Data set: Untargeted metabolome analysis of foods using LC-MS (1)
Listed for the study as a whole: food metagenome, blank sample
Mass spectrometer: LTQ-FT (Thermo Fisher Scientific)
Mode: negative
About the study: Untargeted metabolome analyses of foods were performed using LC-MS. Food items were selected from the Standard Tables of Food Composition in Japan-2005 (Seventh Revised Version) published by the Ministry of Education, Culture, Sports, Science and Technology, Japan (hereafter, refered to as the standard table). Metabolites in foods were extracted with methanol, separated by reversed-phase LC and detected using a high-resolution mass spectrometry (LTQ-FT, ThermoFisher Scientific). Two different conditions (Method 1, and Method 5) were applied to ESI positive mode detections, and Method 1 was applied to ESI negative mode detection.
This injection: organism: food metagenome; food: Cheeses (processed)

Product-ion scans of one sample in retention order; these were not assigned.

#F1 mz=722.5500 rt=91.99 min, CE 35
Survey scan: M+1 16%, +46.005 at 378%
661.567:100
662.602:35
659.678:2

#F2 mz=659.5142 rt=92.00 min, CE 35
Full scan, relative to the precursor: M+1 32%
421.403:100
570.656:79
588.570:55
449.507:43
255.312:16
613.872:16
641.468:11
571.511:8
615.317:8
431.322:6
529.769:6
591.711:6
487.723:6
622.865:6
611.983:5
273.218:4
405.252:4
351.263:3

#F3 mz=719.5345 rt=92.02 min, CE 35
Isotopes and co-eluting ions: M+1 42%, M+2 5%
659.616:100
660.636:6

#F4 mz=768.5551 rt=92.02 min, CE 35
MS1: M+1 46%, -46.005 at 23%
305.262:100
480.388:16
700.595:5
281.333:2
484.221:2
502.496:2
478.528:2
708.568:1
279.283:1

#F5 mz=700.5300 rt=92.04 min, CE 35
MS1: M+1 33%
281.292:100
436.357:19
279.299:4
418.394:4
255.245:2
437.415:2
654.599:1

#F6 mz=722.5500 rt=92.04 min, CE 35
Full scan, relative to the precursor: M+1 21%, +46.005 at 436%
661.586:100
662.626:42
659.748:1

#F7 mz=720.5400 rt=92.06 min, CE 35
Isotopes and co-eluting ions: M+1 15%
659.580:100
660.618:1

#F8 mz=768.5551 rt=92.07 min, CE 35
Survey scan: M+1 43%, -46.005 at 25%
305.294:100
283.325:40
480.418:13
307.280:7
281.338:3
700.672:3
484.330:2
306.113:1
462.336:1

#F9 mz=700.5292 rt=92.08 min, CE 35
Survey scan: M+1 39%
281.332:100
436.404:23
418.358:5
279.266:4
375.366:1

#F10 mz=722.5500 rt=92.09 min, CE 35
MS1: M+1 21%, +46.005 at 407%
661.633:100
662.576:48
660.815:6
659.698:2

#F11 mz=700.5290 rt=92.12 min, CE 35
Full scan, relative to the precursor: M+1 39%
281.252:100
436.353:21
279.322:5
418.461:5
437.319:1

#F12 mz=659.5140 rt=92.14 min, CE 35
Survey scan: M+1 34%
421.400:100
588.550:60
449.384:41
570.509:19
605.321:12
621.294:8
641.212:6
494.664:6
415.265:5
571.557:5
508.700:4
631.288:3
339.329:2
623.087:2
555.069:2
299.236:2
523.191:2
343.079:2

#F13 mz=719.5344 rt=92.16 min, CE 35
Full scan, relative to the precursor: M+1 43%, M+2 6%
661.586:100
660.666:56
660.060:15

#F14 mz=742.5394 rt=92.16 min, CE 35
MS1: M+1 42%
281.304:100
282.318:35
279.256:17
478.401:9
283.345:7
479.468:4
480.448:2
284.263:2
307.370:1

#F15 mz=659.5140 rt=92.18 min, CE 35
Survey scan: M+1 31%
588.584:100
421.436:98
570.667:75
449.502:33
573.191:18
255.238:15
626.696:15
624.088:13
605.323:10
331.170:8
615.784:8
643.313:7
613.309:7
431.458:6
335.349:6
403.356:6
332.317:5
508.890:5

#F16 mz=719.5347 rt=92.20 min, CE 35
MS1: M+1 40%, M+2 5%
660.628:100
661.599:23
659.932:14

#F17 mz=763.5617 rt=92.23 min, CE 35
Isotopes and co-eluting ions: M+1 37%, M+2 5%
659.680:100
703.618:6
329.354:3
661.660:1
570.609:1

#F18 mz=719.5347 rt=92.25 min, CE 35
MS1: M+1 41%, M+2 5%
660.642:100
661.649:85
659.798:9

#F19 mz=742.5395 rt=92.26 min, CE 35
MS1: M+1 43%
281.305:100
282.307:36
279.342:17
478.379:10
283.334:10
479.359:7
284.320:4
480.393:3
725.348:1

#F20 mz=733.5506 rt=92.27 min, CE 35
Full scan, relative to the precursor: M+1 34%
673.730:100
673.119:20
645.399:5
646.189:2

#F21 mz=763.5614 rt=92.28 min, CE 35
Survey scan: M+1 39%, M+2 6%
659.602:100
703.636:4
330.297:1
754.799:1
686.758:1
685.391:1

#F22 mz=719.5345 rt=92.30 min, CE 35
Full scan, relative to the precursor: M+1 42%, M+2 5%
659.599:100

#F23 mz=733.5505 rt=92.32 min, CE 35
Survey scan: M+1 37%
673.573:100
645.408:3
282.279:1
646.610:1

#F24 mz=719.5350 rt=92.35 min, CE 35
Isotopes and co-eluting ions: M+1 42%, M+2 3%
659.581:100

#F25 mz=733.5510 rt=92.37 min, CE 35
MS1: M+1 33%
673.657:100
645.310:5
672.536:4
646.580:2

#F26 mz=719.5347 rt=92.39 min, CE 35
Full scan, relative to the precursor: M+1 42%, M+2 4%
659.592:100

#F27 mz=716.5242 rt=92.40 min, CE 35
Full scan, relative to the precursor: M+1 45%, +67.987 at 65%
253.210:100
480.364:19
452.428:15
280.809:13
478.427:2
462.470:1
450.324:1
432.289:1
434.378:1

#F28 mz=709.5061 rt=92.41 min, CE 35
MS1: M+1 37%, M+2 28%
659.669:100
648.643:3

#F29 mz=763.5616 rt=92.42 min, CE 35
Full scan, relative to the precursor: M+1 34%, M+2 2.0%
659.633:100
703.615:6
727.192:2
450.346:2
389.229:1

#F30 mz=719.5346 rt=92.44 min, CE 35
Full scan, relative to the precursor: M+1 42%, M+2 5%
659.593:100
660.514:2

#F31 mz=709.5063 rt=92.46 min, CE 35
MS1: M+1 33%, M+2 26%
659.578:100

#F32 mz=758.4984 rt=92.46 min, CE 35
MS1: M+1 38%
671.492:100
391.257:21
255.305:7
409.396:6
417.251:4
415.230:4
279.130:3
253.277:2
427.803:2
281.301:1
690.546:1

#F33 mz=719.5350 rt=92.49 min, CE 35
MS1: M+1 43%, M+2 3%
659.615:100
660.638:9

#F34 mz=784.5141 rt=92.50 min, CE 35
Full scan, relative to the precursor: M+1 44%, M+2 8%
697.563:100
696.898:12
417.312:12
281.302:6
415.236:6
419.306:5
454.358:4
435.399:3
716.506:3
413.254:1
433.265:1
437.494:1

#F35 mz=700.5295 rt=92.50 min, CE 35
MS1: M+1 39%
281.279:100
436.365:28
418.367:6
437.292:2

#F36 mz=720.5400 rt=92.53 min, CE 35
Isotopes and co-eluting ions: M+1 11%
659.576:100
660.568:2

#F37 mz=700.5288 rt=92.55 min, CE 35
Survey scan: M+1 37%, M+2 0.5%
281.291:100
436.343:23
418.331:5
279.315:3
255.243:2

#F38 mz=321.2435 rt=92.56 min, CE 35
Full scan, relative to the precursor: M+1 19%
303.247:100
259.234:28
114.885:20
205.194:12
273.260:2
285.215:2
231.202:2
217.153:1
249.259:1
247.288:1

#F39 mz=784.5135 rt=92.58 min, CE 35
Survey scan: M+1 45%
697.400:100
417.321:11
454.207:10
419.381:5
281.327:5
415.305:4
435.281:4
716.555:4
283.330:2
279.289:2
437.242:1

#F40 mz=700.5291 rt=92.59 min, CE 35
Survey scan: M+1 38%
281.271:100
436.374:28
418.381:7
279.258:4
280.345:3
255.312:2
437.270:2
681.455:1

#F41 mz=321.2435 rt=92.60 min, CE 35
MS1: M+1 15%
303.379:100
259.263:35
114.966:26
205.181:11
247.227:4
245.210:3
231.205:3
277.267:2

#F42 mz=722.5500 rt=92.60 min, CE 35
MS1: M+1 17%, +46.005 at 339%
661.622:100
662.561:28
659.911:2

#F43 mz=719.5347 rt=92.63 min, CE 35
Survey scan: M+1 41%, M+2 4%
660.549:100
661.614:28

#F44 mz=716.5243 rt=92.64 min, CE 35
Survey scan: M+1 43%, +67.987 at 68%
253.259:100
281.310:85
283.356:44
255.269:29
480.367:20
254.311:18
452.350:11
256.253:6
462.489:3
481.478:3
478.444:3
698.630:2
479.340:1
450.291:1
453.309:1
434.307:1

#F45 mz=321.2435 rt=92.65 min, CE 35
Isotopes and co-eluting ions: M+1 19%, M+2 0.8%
303.285:100
114.990:30
205.236:12
277.308:2
247.214:2
231.205:2
301.264:2
113.037:2
245.178:1
217.265:1
275.211:1
249.245:1

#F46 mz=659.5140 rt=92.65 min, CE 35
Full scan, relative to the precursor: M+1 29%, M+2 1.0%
588.724:100
570.659:65
421.440:52
449.536:23
641.554:6
642.426:4
623.227:4
545.570:4
624.275:4
202.986:4
383.466:4
325.273:3
604.808:3
437.241:3
293.301:3
412.873:2
360.220:2
615.730:2

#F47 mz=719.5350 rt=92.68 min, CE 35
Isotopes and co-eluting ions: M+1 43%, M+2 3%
660.640:100
661.584:24
659.913:13

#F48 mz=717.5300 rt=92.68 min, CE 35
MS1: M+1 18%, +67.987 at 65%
253.220:100
281.294:73
255.266:34
480.388:14
282.353:13
254.213:12
452.425:9
256.321:4
481.518:3
478.488:3
462.359:2
698.440:1
450.345:1

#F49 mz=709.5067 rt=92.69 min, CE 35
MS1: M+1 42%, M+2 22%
659.625:100
648.516:1

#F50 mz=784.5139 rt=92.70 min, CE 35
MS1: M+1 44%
697.492:100
698.456:53
417.307:13
419.388:6
435.373:4
415.248:4
418.346:3
716.492:3
279.319:2
454.347:2
455.217:2
437.475:2
413.263:1
416.243:1
436.387:1

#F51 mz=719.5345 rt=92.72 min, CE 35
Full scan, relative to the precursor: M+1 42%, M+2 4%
660.647:100
661.609:26
659.756:9

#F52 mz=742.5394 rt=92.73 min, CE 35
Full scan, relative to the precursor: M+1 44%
281.315:100
279.297:13
478.398:7
480.403:3
479.325:2
481.501:2
725.375:1

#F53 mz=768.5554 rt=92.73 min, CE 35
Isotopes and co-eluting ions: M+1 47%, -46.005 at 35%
305.264:100
283.268:44
306.338:33
480.478:21
307.371:9
284.268:9
481.444:4
281.239:2
503.294:2
279.301:2
701.626:1

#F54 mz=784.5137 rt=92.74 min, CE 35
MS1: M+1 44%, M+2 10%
697.478:100
698.478:66
417.232:16
415.367:6
281.349:5
419.416:5
454.278:4
435.293:4
716.648:4
418.359:4
416.194:2
437.337:2
282.316:2
283.322:2
717.637:2
455.352:2
280.292:1

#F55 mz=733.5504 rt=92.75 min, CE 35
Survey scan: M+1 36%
673.619:100
645.455:4
672.545:2

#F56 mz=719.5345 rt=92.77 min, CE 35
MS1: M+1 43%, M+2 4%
659.591:100

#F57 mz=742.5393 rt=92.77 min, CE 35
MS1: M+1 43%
281.300:100
279.295:19
478.359:9
283.340:7
480.482:4
460.384:1
307.240:1

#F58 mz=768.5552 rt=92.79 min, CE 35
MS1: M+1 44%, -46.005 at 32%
305.238:100
306.284:30
480.437:14
307.357:8
481.364:5
281.312:4
282.786:4
308.341:3
502.078:2
462.492:1
303.346:1
279.170:1

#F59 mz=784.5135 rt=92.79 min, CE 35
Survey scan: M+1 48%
697.433:100
698.521:50
417.291:11
454.199:6
415.225:5
419.342:4
418.429:4
435.430:3
716.532:2
455.273:2
279.304:2
717.545:2
416.331:2
437.301:1
420.420:1
436.322:1
282.241:1

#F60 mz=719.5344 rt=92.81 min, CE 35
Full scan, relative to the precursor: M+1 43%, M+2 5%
659.561:100
